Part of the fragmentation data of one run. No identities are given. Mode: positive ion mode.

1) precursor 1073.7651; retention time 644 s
<mz>87.0434 203.1278 399.2339 488.3506 621.4186 719.4986 737.5039 912.6406 973.7072 1029.7153 1053.7181 1054.2227 1069.6940 1073.7504</mz>
<intensity>100 24 20 24 24 24 25 27 24 23 25 25 20 100</intensity>

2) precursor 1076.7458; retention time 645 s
<mz>99.0816 319.2139 341.1941 737.4974 795.5323 853.5913 911.6353 1052.7335 1053.2310 1073.2367 1073.7445 1074.2649 1074.7687 1076.7429</mz>
<intensity>3 3 3 4 3 5 3 3 5 5 8 8 13 100</intensity>

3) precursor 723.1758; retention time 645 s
<mz>81.0327 87.0437 117.0898 244.1692 273.1855 325.2232 363.9115 389.2626 409.2697 438.3022 621.4231 685.4406 686.4355 723.1692</mz>
<intensity>78 70 79 48 51 51 41 43 57 62 44 96 62 100</intensity>

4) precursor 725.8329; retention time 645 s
<mz>87.0429 99.0813 101.0953 117.0904 175.1337 325.2211 685.4352 706.1514 706.4892 723.1636 723.5063 723.8428 724.1790 725.8328</mz>
<intensity>4 4 3 3 3 3 6 3 3 5 6 10 10 100</intensity>

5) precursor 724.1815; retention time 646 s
<mz>87.0436 117.0914 175.1312 305.8733 389.2523 409.2757 447.2865 467.3100 496.3330 505.3343 563.3786 621.4248 685.4330 724.1833</mz>
<intensity>76 78 27 26 33 37 37 35 36 34 26 32 73 100</intensity>

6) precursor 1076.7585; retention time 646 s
<mz>87.0439 200.1240 621.4197 737.4999 911.6331 1052.7231 1053.2218 1053.7279 1073.2437 1073.7574 1074.2603 1074.6562 1074.7604 1076.7446</mz>
<intensity>5 4 3 6 3 3 3 3 11 14 17 3 14 100</intensity>

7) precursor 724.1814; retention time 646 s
<mz>87.0449 175.1345 247.8305 305.8719 389.2567 409.2683 438.2926 447.2947 505.3372 621.4130 679.4623 685.4445 686.4363 724.1815</mz>
<intensity>33 30 30 33 31 27 31 30 33 46 47 68 34 100</intensity>

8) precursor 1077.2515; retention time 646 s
<mz>87.0460 447.2953 506.3470 679.4561 737.4962 1048.2556 1052.7423 1073.2561 1073.7448 1074.2625 1074.7744 1075.2776 1075.7284 1077.2462</mz>
<intensity>4 3 3 3 3 3 3 4 8 9 6 5 39 100</intensity>

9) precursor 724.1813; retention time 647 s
<mz>87.0428 117.0909 175.1324 186.1265 244.1641 247.8313 363.9110 438.2872 525.3521 563.3738 621.4154 679.4637 685.4390 724.1800</mz>
<intensity>30 24 19 17 18 17 17 19 22 21 22 22 29 100</intensity>

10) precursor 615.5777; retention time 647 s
<mz>83.0621 87.0455 133.0861 216.9463 226.9461 337.1003 337.2083 360.9905 488.3236 611.8923 612.4064 612.9105 613.4386 615.5833</mz>
<intensity>3 4 7 5 3 5 3 5 4 3 11 5 4 100</intensity>

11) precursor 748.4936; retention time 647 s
<mz>676.5869 677.5862 706.1423 725.1545 725.4938 725.8319 726.1652 726.4971 726.8264 744.5011 744.8265 745.1745 745.6024 748.4952</mz>
<intensity>10 13 9 10 78 100 98 27 9 15 11 14 9 21</intensity>

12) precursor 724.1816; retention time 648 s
<mz>117.0891 305.8728 325.2202 331.2175 389.2524 409.2686 467.3127 505.3373 563.3786 621.4222 679.4626 685.4404 722.5291 724.1797</mz>
<intensity>30 17 25 16 20 22 23 21 16 22 27 25 17 100</intensity>

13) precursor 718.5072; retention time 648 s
<mz>117.0897 157.1232 175.1321 186.1262 233.1754 247.8311 267.1758 389.2518 438.2922 447.2889 467.3094 505.3298 563.3769 621.4229</mz>
<intensity>82 66 70 68 55 63 75 77 63 55 92 71 100 61</intensity>

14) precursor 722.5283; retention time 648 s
<mz>117.0909 215.1453 325.2228 389.2522 409.2668 438.7902 447.2932 467.3106 496.3291 505.3374 525.3489 621.4165 679.4631 685.4418</mz>
<intensity>70 58 59 65 76 81 63 67 57 100 58 58 64 54</intensity>

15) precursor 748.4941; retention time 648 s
<mz>676.6040 677.5767 724.8071 724.8420 725.4976 725.8295 725.9695 726.1744 726.5112 726.8381 744.4958 744.8376 745.1688 748.4844</mz>
<intensity>10 13 10 7 74 100 8 48 29 11 7 12 18 9</intensity>

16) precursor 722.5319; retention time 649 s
<mz>81.0311 99.0790 117.0919 305.8726 389.2522 438.2813 447.2908 467.3049 496.3277 505.3364 563.3751 621.4160 679.4576 718.5023</mz>
<intensity>60 69 93 72 61 76 100 75 59 83 59 89 85 56</intensity>

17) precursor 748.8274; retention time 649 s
<mz>229.1559 365.1354 677.5872 678.6000 724.8149 725.1418 725.3655 725.4962 725.8341 726.1706 726.4969 745.1766 745.5048 746.6473</mz>
<intensity>5 6 16 10 8 7 6 99 100 65 17 5 12 6</intensity>

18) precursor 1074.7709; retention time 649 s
<mz>87.0432 157.1205 389.2497 505.3342 679.4564 680.4737 737.5025 795.5479 853.5815 911.6164 912.6274 1065.7510 1073.2469 1074.7745</mz>
<intensity>37 16 17 14 37 16 28 46 26 53 19 14 17 100</intensity>

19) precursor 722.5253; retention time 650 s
<mz>99.0798 117.0915 157.1230 305.8723 389.2534 409.2661 438.2863 447.2973 467.3086 467.8121 505.3365 563.3737 621.4211 679.4615</mz>
<intensity>95 100 47 56 48 58 61 62 49 47 65 63 62 80</intensity>

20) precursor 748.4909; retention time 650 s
<mz>309.2785 676.5880 677.5967 725.1794 725.5000 725.8303 726.1647 726.5021 726.8499 744.5056 744.8304 745.1684 745.4966 748.4923</mz>
<intensity>10 20 16 10 96 99 100 42 10 15 23 23 17 13</intensity>

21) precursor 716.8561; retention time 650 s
<mz>81.0312 117.0917 175.1317 247.8292 267.1795 305.8676 306.2071 380.2439 409.2655 438.2868 447.2931 467.8077 496.3327 505.3323</mz>
<intensity>49 62 62 63 83 41 51 58 41 100 63 57 57 54</intensity>

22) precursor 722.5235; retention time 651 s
<mz>117.0912 175.1323 186.1235 215.1431 233.1749 247.8313 267.1764 305.8705 325.2210 447.2911 467.3080 505.3333 621.4158 679.4601</mz>
<intensity>100 54 76 74 78 56 58 55 55 60 79 59 78 85</intensity>

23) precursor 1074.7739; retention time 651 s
<mz>175.1309 389.2522 505.3315 621.4208 737.5248 738.5015 795.5454 796.5322 853.5906 854.5766 911.6239 969.6772 1072.2805 1074.7780</mz>
<intensity>12 13 15 28 11 13 12 13 20 12 27 13 18 100</intensity>

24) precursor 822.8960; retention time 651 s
<mz>81.0324 117.0887 597.3839 685.4343 725.8209 815.5092 819.4782 819.9146 820.2313 820.5681 820.7481 820.9167 821.2549 822.8988</mz>
<intensity>15 16 17 15 23 15 20 22 25 28 15 36 15 100</intensity>

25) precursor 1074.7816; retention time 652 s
<mz>175.1348 563.3757 621.4085 737.5079 738.5074 796.5460 853.5994 854.5826 911.6243 969.6744 1027.7089 1072.3019 1073.2498 1074.7886</mz>
<intensity>22 30 37 37 18 21 32 18 23 32 18 21 18 100</intensity>

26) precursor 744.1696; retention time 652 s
<mz>87.0431 99.0783 430.9071 676.5834 677.5685 725.4941 725.8303 726.0524 726.1666 726.5109 740.8465 741.5616 742.5134 744.1720</mz>
<intensity>10 10 9 11 10 94 100 9 50 11 9 13 18 44</intensity>

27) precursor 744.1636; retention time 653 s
<mz>87.0436 429.2767 503.3219 676.5859 678.4242 725.4962 725.8330 726.1641 726.4985 735.4959 740.8719 741.4920 742.5220 744.1662</mz>
<intensity>23 7 6 10 6 65 100 58 21 6 8 8 10 75</intensity>

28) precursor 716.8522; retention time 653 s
<mz>99.0800 117.0904 175.1327 233.1723 247.8277 267.1770 380.2482 389.2503 409.2627 438.2882 447.2924 467.3045 496.3305 679.4639</mz>
<intensity>67 87 87 66 66 100 58 69 76 87 75 100 85 75</intensity>

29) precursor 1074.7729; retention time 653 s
<mz>175.1354 505.3440 563.3782 621.4207 737.5052 738.5007 795.5309 853.5856 854.5933 912.6447 969.6630 1027.7180 1072.2889 1074.7727</mz>
<intensity>12 16 21 13 37 20 24 27 21 13 24 21 23 100</intensity>

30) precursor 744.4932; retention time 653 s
<mz>87.0428 115.0744 203.1235 582.4318 676.5831 725.4977 725.8312 726.1638 726.5049 726.8466 741.1996 742.5075 742.8450 744.4972</mz>
<intensity>12 5 7 5 8 91 88 69 26 5 6 16 25 100</intensity>

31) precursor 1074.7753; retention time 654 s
<mz>99.0785 117.0914 389.2439 447.2942 505.3303 621.4094 679.4565 795.5502 853.5790 911.6293 969.6653 1027.7010 1071.7968 1074.7791</mz>
<intensity>14 26 14 18 29 21 21 20 28 18 18 21 14 100</intensity>

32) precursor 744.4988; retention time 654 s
<mz>87.0433 203.1269 229.1371 337.1007 724.0876 725.1707 725.4958 725.8298 726.1617 726.5029 742.5078 742.6100 742.8431 744.4993</mz>
<intensity>19 8 6 6 6 7 92 66 33 13 14 7 24 100</intensity>

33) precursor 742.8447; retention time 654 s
<mz>87.0420 200.1215 203.1221 291.2136 295.8519 417.2426 631.4099 725.4991 725.8283 739.0002 740.5938 740.8085 741.1683 742.8408</mz>
<intensity>32 22 14 13 14 16 14 100 63 21 18 17 19 27</intensity>

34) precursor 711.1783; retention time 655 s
<mz>81.0315 99.0813 101.0964 108.0834 117.0937 175.1326 195.1474 195.8002 365.1342 366.1356 679.4578 707.4955 707.5815 708.5878</mz>
<intensity>25 45 24 30 35 31 30 24 100 26 33 48 54 42</intensity>

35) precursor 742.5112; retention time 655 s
<mz>87.0431 117.0917 233.1755 305.8660 503.3200 725.4954 725.8365 726.1707 738.7664 739.5558 739.5968 740.4857 740.8447 742.5217</mz>
<intensity>36 15 20 17 16 97 53 17 20 17 18 21 34 100</intensity>

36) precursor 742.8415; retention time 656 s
<mz>81.0293 87.0428 117.0858 145.0835 325.2139 408.2692 539.8531 725.4972 725.8371 726.1603 737.4945 740.8546 741.1843 742.8438</mz>
<intensity>42 71 16 14 20 14 13 100 59 19 13 22 21 88</intensity>

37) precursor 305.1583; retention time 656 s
<mz>91.0552 107.9681 113.0468 158.0937 170.0889 212.2353 216.8902 241.9940 289.1383 305.1565</mz>
<intensity>3 4 4 4 3 5 3 3 4 100</intensity>

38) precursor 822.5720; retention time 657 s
<mz>87.0436 99.0800 175.1339 215.1419 233.1755 726.1619 819.8885 819.9213 820.2252 820.5753 820.6669 820.9075 821.0523 822.5629</mz>
<intensity>4 5 5 4 5 8 5 6 11 19 4 22 10 100</intensity>

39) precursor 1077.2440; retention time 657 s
<mz>87.0423 389.2479 447.2968 506.3370 563.3691 679.4567 737.4952 795.5322 853.5870 970.6823 1074.2756 1074.7717 1075.2709 1077.2490</mz>
<intensity>2 2 2 2 2 3 3 2 2 2 5 11 6 100</intensity>

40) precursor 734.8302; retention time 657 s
<mz>87.0435 226.9501 287.1787 325.2146 337.2330 730.6399 730.8195 731.4926 731.5485 731.6703 732.1546 732.5085 733.1620 734.8301</mz>
<intensity>20 15 13 13 13 12 14 37 17 16 19 24 13 100</intensity>

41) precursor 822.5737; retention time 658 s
<mz>81.0297 331.2280 350.2134 389.2374 447.2858 597.9067 725.4758 814.9212 819.2472 819.5888 819.8928 820.5767 820.9189 822.5658</mz>
<intensity>7 4 5 4 4 5 4 6 5 4 8 13 12 100</intensity>

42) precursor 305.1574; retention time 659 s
<mz>80.9468 170.9641 189.1717 207.9640 212.2308 262.8387 302.9244 303.1320 303.2066 305.1553</mz>
<intensity>2 3 3 2 4 4 2 5 4 100</intensity>

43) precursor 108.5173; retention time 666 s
<mz>86.0065 87.0034 90.9004 95.0111 96.0098 96.0883 98.0133 101.0490 105.0115 106.0171 107.0140</mz>
<intensity>14 100 4 23 74 4 10 10 9 14 6</intensity>

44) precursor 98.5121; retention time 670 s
<mz>74.9367 77.0016 78.0001 78.9936 82.9451 87.0045 88.0029 89.0001 90.9469 90.9900 95.0131 95.9884 96.0089 97.0094</mz>
<intensity>3 3 10 2 3 65 6 3 11 2 5 5 100 30</intensity>

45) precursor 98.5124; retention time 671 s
<mz>77.9939 86.0094 86.9732 87.0040 88.0041 90.9469 95.0112 96.0098 97.0103</mz>
<intensity>2 4 3 96 3 6 3 100 11</intensity>

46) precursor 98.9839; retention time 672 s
<mz>77.9988 87.0042 88.0059 88.9531 89.0025 89.9396 90.9477 96.0090 97.0084 98.9838</mz>
<intensity>2 39 2 1 3 2 9 38 3 100</intensity>

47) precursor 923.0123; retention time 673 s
<mz>245.9350 247.9324 250.9079 254.9701 319.9352 321.9264 453.9493 565.9603 655.9681 677.9733 678.9838 789.9910 790.9850 923.0142</mz>
<intensity>9 26 8 7 12 12 8 24 7 36 11 62 8 100</intensity>

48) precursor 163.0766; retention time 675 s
<mz>105.0301 106.0505 107.0497 111.9688 116.9698 117.9800 119.9744 135.9666 136.9266 141.9612 151.0650 155.9843 159.9733 163.0753</mz>
<intensity>41 7 8 7 10 32 11 8 8 9 9 14 16 100</intensity>

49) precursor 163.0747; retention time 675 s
<mz>105.0316 113.9658 115.9825 116.9709 117.9791 118.9810 124.9709 131.9709 133.0646 138.9780 144.9620 148.9769 160.0465 163.0734</mz>
<intensity>63 13 9 8 8 6 7 7 5 9 8 7 13 100</intensity>

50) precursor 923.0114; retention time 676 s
<mz>185.9503 247.9313 250.9134 254.9733 319.9347 321.9313 433.9422 453.9443 543.9603 563.9736 565.9639 677.9780 789.9914 923.0120</mz>
<intensity>6 16 11 9 10 16 9 8 6 7 18 39 70 100</intensity>

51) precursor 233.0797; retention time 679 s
<mz>101.0134 105.0351 154.9419 186.9265 188.9313 188.9714 193.9120 193.9464 209.0646 211.9399 213.2304 229.9125 229.9507 233.0762</mz>
<intensity>8 20 16 14 12 8 8 10 29 27 10 12 15 100</intensity>

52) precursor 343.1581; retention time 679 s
<mz>105.0336 163.0013 163.0751 164.0760 267.8849 271.3251 282.8858 287.8525 288.8875 304.8519 321.3931 322.0945 328.3154 341.2730</mz>
<intensity>25 5 100 17 4 4 8 7 5 4 4 4 4 4</intensity>

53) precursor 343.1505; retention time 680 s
<mz>90.9625 92.9872 105.0317 121.9729 163.0765 164.0848 237.0903 283.8021 287.8664 308.8953 310.8752 311.8698 318.3577 330.9106</mz>
<intensity>5 4 21 3 100 12 3 3 8 4 4 4 4 4</intensity>

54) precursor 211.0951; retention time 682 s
<mz>77.0354 84.9587 105.0339 106.0367 149.0602 149.1318 160.9912 164.9913 173.1254 176.9711 179.1006 186.9265 188.9247 191.9312</mz>
<intensity>6 5 51 7 100 5 4 6 6 5 6 7 22 5</intensity>

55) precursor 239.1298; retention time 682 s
<mz>105.0325 130.9998 150.9844 160.9467 162.0879 163.0772 170.9140 188.0033 188.9256 193.9242 206.9323 215.9462 216.9158 229.9474</mz>
<intensity>33 9 15 12 11 100 26 11 42 14 16 12 11 14</intensity>

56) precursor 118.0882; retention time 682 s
<mz>116.9736 117.9604 118.0864 118.1241</mz>
<intensity>14 18 100 10</intensity>

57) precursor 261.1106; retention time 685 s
<mz>136.9297 139.1129 154.9408 166.9944 178.9129 200.9473 214.9309 216.9038 224.0778 236.9230 243.1569 243.9165 252.9112 261.1068</mz>
<intensity>5 5 6 6 9 7 13 6 6 8 5 6 4 100</intensity>

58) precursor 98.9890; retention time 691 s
<mz>80.9615 87.0040 88.0090 96.0087 97.0107</mz>
<intensity>6 100 9 60 20</intensity>

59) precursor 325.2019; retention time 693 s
<mz>105.0311 149.8952 158.9622 179.0039 183.9114 213.0342 254.9522 257.8782 268.8879 274.9218 277.8647 280.8820 285.8960 302.9566</mz>
<intensity>79 63 63 51 58 58 54 63 58 100 70 65 88 51</intensity>

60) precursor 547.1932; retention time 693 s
<mz>163.0752 234.9251 315.9557 337.1031 338.1121 344.6545 404.8141 435.3651 444.2896 456.7288 489.1199 495.3109 520.7639 526.9858</mz>
<intensity>11 12 8 100 42 8 11 8 12 8 7 10 7 8</intensity>

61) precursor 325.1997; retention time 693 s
<mz>92.0309 105.0264 136.9288 149.0584 229.8356 254.8821 256.9053 263.8911 266.9147 268.8533 282.9747 291.8710 299.8934 325.1979</mz>
<intensity>11 18 11 9 8 10 8 12 15 10 12 8 10 100</intensity>

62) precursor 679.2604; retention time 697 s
<mz>105.0326 337.1101 338.1064 359.0206 365.1324 366.1425 424.2283 445.8410 462.9634 466.7393 604.6504 653.5651 654.7041 654.8652</mz>
<intensity>8 65 10 8 100 29 10 9 9 8 8 9 10 11</intensity>

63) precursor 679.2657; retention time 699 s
<mz>337.1089 338.1107 365.1371 366.1355 388.8669 398.3232 468.1808 499.9241 514.3444 534.4512 626.1955 629.3101 638.6502 645.8124</mz>
<intensity>55 8 100 27 9 9 11 13 9 8 8 9 8 8</intensity>

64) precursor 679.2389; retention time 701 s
<mz>233.0788 337.1094 338.1061 365.1376 366.1245 367.1526 479.7238 531.8141 556.7950 571.2549 583.1824 591.9061 618.1120 620.8715</mz>
<intensity>9 71 10 100 9 9 9 10 8 9 10 8 8 8</intensity>

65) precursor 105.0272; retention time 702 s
<mz>77.0352 95.0478</mz>
<intensity>22 100</intensity>

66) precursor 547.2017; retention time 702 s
<mz>233.0783 265.1834 268.8860 318.8549 332.8538 337.0475 337.1056 338.1088 377.0255 396.9268 451.0496 502.3364 525.9963 536.0747</mz>
<intensity>28 7 7 5 7 6 100 27 5 5 7 7 5 6</intensity>

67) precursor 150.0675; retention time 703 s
<mz>77.0379 80.9922 91.0533 99.0024 100.0108 105.0334 106.0347 117.9722 126.9705 128.0213 131.9241 132.0059 135.0448</mz>
<intensity>5 5 5 3 6 100 4 5 4 5 5 7 7</intensity>

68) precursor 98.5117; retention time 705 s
<mz>77.9980 87.0026 95.0163 96.0077 97.0080</mz>
<intensity>13 100 14 39 7</intensity>

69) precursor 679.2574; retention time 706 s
<mz>105.0292 216.8788 233.0801 259.0823 296.8654 328.8544 337.1078 338.1163 365.1331 366.1427 466.7463 525.2610 547.8497 666.0208</mz>
<intensity>6 5 7 8 7 5 38 20 100 16 6 8 6 6</intensity>

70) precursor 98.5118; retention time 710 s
<mz>84.0050 86.0076 87.0037 96.0087 97.0104</mz>
<intensity>8 11 100 66 8</intensity>

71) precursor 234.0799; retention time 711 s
<mz>81.0347 106.0339 161.1046 163.9448 170.9134 173.9322 188.9264 193.9322 197.0629 206.9284 211.9420 216.9645 221.8763 234.0837</mz>
<intensity>22 18 18 21 55 13 62 22 13 14 100 14 13 56</intensity>

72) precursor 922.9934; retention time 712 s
<mz>227.9253 229.9186 247.9323 250.9165 319.9366 321.9274 342.9171 433.9476 453.9465 543.9618 545.9498 565.9671 677.9804 789.9940</mz>
<intensity>18 20 30 17 19 21 12 20 18 13 17 37 90 100</intensity>

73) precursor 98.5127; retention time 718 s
<mz>87.0044 96.0094</mz>
<intensity>35 100</intensity>

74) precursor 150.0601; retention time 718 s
<mz>77.0376 88.0135 105.0323 105.0721 106.0378 108.0272 126.9220 130.0665 140.9478 150.0630</mz>
<intensity>10 5 100 10 33 10 6 6 11 44</intensity>

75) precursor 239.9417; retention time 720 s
<mz>95.0474 105.0333 133.0296 163.0734 164.0759 169.9964 170.9184 179.0026 193.9303 196.9590 204.0636 211.9423 216.9253 234.9306</mz>
<intensity>11 45 8 100 38 7 16 8 8 18 8 8 8 12</intensity>

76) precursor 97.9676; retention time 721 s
<mz>87.0020 96.0083</mz>
<intensity>77 100</intensity>

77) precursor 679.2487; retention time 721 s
<mz>247.9417 337.1102 338.1098 365.1361 365.1831 366.1418 422.7169 437.7947 469.0237 489.7257 594.5231 622.7687 633.0240 647.4019</mz>
<intensity>11 59 14 100 11 15 9 8 10 8 10 8 7 8</intensity>

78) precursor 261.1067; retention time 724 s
<mz>113.0660 114.9465 151.9837 205.0370 205.0756 214.0187 214.9186 215.0193 218.9196 232.9031 243.1244 249.0489 252.9108 258.9353</mz>
<intensity>82 36 52 55 43 50 100 64 57 48 36 57 52 45</intensity>

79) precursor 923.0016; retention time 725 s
<mz>245.9339 247.9325 250.9124 319.9359 321.9279 339.9410 341.9289 433.9456 453.9467 565.9688 677.9774 678.9532 789.9924 790.9849</mz>
<intensity>16 33 15 13 15 12 17 20 17 27 68 12 100 18</intensity>

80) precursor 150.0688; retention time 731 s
<mz>77.0365 80.9930 94.1280 96.0510 105.0353 106.0366 120.9637 130.9666</mz>
<intensity>7 9 9 5 100 9 5 8</intensity>

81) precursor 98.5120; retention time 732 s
<mz>74.9540 80.9806 87.0033 96.0097</mz>
<intensity>8 10 100 64</intensity>

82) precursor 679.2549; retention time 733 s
<mz>105.0317 109.0987 150.0657 234.9211 337.0055 337.1077 338.1011 365.1387 366.1407 367.1380 443.0536 483.7374 626.4396 636.9879</mz>
<intensity>6 7 7 6 15 41 8 100 24 6 6 6 8 7</intensity>

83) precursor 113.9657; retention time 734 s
<mz>90.9474 100.9414 108.9591 113.9641</mz>
<intensity>100 5 32 67</intensity>

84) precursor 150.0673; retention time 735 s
<mz>77.0372 105.0326 106.0339 122.0190 128.0181 132.0096 140.9571 144.9833</mz>
<intensity>10 100 5 6 6 9 5 5</intensity>

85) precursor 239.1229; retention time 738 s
<mz>95.0494 105.0327 117.0924 129.9893 136.9286 139.0296 150.9875 153.9275 163.0514 163.0754 164.0804 179.0003 186.1798 188.9263</mz>
<intensity>10 9 13 10 12 10 15 12 13 100 31 12 10 33</intensity>

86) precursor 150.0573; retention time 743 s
<mz>77.0392 95.0475 105.0101 105.0346 106.0374 106.0526 132.0040</mz>
<intensity>9 13 10 100 15 11 25</intensity>

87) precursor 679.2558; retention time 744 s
<mz>223.0951 243.0908 337.0577 337.1058 339.1110 364.0538 365.1348 366.1419 439.7811 446.8662 463.3021 467.0342 548.5243 599.9755</mz>
<intensity>6 5 5 45 9 7 100 29 5 5 5 7 6 6</intensity>

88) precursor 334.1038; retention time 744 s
<mz>89.0580 105.0320 106.0341 133.0773 149.0587 150.0624 151.0705 179.0014 311.1411 330.8433</mz>
<intensity>4 13 2 2 100 16 3 3 2 3</intensity>

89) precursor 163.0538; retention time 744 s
<mz>77.0368 105.0339 106.0352 131.0534 135.9852 139.9788 149.9810 161.0443</mz>
<intensity>10 100 12 10 9 10 10 11</intensity>

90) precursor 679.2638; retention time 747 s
<mz>149.0600 163.0741 215.0129 337.1058 338.1173 365.1356 366.0902 366.1454 464.7279 514.2355 581.4144 635.4973 658.5244 661.2407</mz>
<intensity>4 9 6 57 6 100 11 14 7 5 5 5 4 4</intensity>

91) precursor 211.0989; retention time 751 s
<mz>105.0326 131.9887 133.0989 149.0611 150.0279 150.0601 152.0756 169.0374 172.9537 178.1112 192.0176 193.1118 193.9377 204.9754</mz>
<intensity>35 3 3 100 3 18 5 3 4 4 4 4 4 3</intensity>

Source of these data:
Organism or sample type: Homo sapiens
Acquired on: maXis
Material: feces
Title: Danone fermentation study
